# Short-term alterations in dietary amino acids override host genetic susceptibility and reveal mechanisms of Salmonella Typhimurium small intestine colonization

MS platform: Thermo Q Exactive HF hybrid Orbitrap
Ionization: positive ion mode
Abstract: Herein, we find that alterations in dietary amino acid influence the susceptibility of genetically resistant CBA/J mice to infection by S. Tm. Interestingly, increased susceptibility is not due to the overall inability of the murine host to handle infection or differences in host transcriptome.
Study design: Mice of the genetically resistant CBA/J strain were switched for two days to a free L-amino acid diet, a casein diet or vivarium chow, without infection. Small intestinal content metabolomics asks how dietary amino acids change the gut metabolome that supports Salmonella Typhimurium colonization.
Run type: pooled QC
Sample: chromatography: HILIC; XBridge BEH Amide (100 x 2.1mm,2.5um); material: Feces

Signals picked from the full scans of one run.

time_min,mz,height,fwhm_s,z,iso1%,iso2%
8.07,162.0761,1.6e6,3,-,-,-
8.08,359.2650,1.9e6,7,-,-,-
8.08,361.1721,1.6e6,6,1,14,-
8.08,362.1860,7.9e5,4,1,16,-
8.09,182.0925,2.4e6,6,-,-,-
8.10,177.0871,2.4e6,4,1,6,-
8.10,231.1452,1.1e6,6,-,-,-
8.10,411.2348,1.0e6,5,1,20,-
8.10,345.2243,6.5e5,5,1,16,-
8.12,83.0609,8.3e5,6,-,-,-
8.12,340.1978,7.7e5,5,1,19,-
8.12,398.2397,2.7e6,6,2,39,-
8.12,269.1607,2.0e6,5,1,14,-
8.13,304.1502,8.2e5,6,1,13,-
8.13,795.4718,1.3e6,7,1,44,11
8.13,226.0798,5.8e5,5,-,-,-
8.14,393.2857,5.3e5,6,1,26,-
8.14,319.1400,2.5e6,5,-,-,-
8.15,204.0980,2.3e6,3,1,8,-
8.15,159.0765,2.2e6,2,-,-,-
8.15,333.1919,1.2e6,5,1,20,-
8.15,343.1974,5.0e5,5,1,17,-
8.17,402.1981,5.0e5,5,1,18,-
8.17,508.2613,5.5e5,5,1,25,-
8.18,159.0765,3.3e6,3,-,-,-
8.18,326.1821,1.6e6,6,1,15,-
8.18,221.1132,1.2e6,5,1,10,-
8.19,462.2191,5.6e5,8,1,20,-
8.19,198.0849,5.0e5,5,-,-,-
8.19,501.3393,4.9e5,6,1,32,-
8.20,322.1430,9.8e5,7,-,-,-
8.20,293.1894,6.6e5,5,2,25,-
8.20,876.0241,4.9e5,6,1,43,-
8.20,375.1918,4.4e5,5,-,-,-
8.21,334.1606,7.9e5,6,-,-,-
8.21,260.1968,3.2e6,2,-,-,-
8.21,585.3716,1.3e6,6,-,-,-
8.21,473.3080,8.2e5,6,1,22,-
8.21,692.3721,6.4e5,6,1,38,-
8.22,229.1296,2.7e6,7,-,-,-
8.22,876.5256,4.5e5,7,1,24,-
8.23,180.0866,3.6e6,1,-,-,-
8.23,260.1968,3.4e6,4,1,13,-
8.23,642.3508,4.9e5,4,2,70,-
8.23,509.2719,8.8e5,5,1,25,-
8.23,735.2524,5.3e5,4,1,32,-
8.24,319.1610,6.1e5,8,-,-,-
8.24,405.1979,2.0e6,5,-,-,-
8.24,195.0864,1.1e6,5,1,8,-
8.24,276.1190,1.1e6,19,-,-,-
8.25,379.1209,2.8e6,6,-,-,-
8.25,345.1767,5.6e5,7,-,-,-
8.25,374.1655,2.3e6,5,1,15,-
8.25,357.1389,9.1e5,5,1,18,-
8.25,709.3510,7.6e5,6,1,34,-
8.25,678.3816,6.9e5,7,-,-,-
8.25,501.1937,6.1e5,5,1,19,-
8.25,716.3204,4.2e5,6,-,-,-
8.25,263.1237,4.1e5,8,-,-,-
8.26,274.2124,3.5e6,5,1,14,-
8.26,721.2368,4.9e5,5,1,31,-
8.26,365.1739,5.1e5,6,1,20,-
8.26,465.2079,4.7e5,5,-,-,-
8.27,536.2184,2.3e6,4,1,20,6
8.27,179.1027,7.2e5,4,-,-,-
8.27,460.3127,5.0e5,6,1,25,-
8.27,288.2280,1.9e6,5,1,15,-
8.27,310.0953,1.2e6,5,1,14,-
8.27,663.8630,7.6e5,4,2,48,-
8.27,109.0283,4.8e5,6,-,-,-
8.28,144.6178,1.4e6,5,-,-,-
8.28,127.0389,1.0e6,6,-,-,-
8.28,302.1709,6.1e5,5,1,19,-
8.28,362.1552,4.8e5,6,1,20,-
8.28,219.0976,3.7e6,4,1,9,-
8.28,144.0656,2.0e6,6,1,8,-
8.28,545.3040,1.8e6,4,1,19,-
8.28,181.0900,1.1e6,5,-,-,-
8.28,385.2555,8.5e5,27,-,-,-
8.28,533.2915,7.0e5,4,1,14,-
8.28,488.3079,5.9e5,5,1,31,-
8.28,456.2072,4.5e5,20,-,-,-
8.29,359.2399,3.1e6,4,1,16,-
8.29,216.0632,2.8e6,5,1,6,-
8.29,522.2027,1.9e6,5,1,19,-
8.29,389.2504,7.5e5,5,-,-,-
8.29,270.1640,4.7e5,4,-,-,-
8.29,85.0288,1.9e6,5,1,6,-
8.29,97.0286,1.4e6,5,-,-,-
8.30,145.0496,1.7e6,5,1,7,-
8.30,516.3139,7.9e5,5,1,24,-
8.30,414.2708,7.3e5,7,1,23,-
8.30,446.2970,6.6e5,5,1,25,-
8.30,269.1607,3.5e6,5,-,-,-
8.30,532.2877,2.5e6,4,-,-,-
8.30,238.1549,7.4e5,5,1,17,-
8.30,163.0601,4.8e5,5,-,-,-
8.31,202.0686,1.4e6,4,-,-,-
8.31,434.2395,4.4e5,4,1,25,-
8.31,317.2182,2.9e6,5,1,16,-
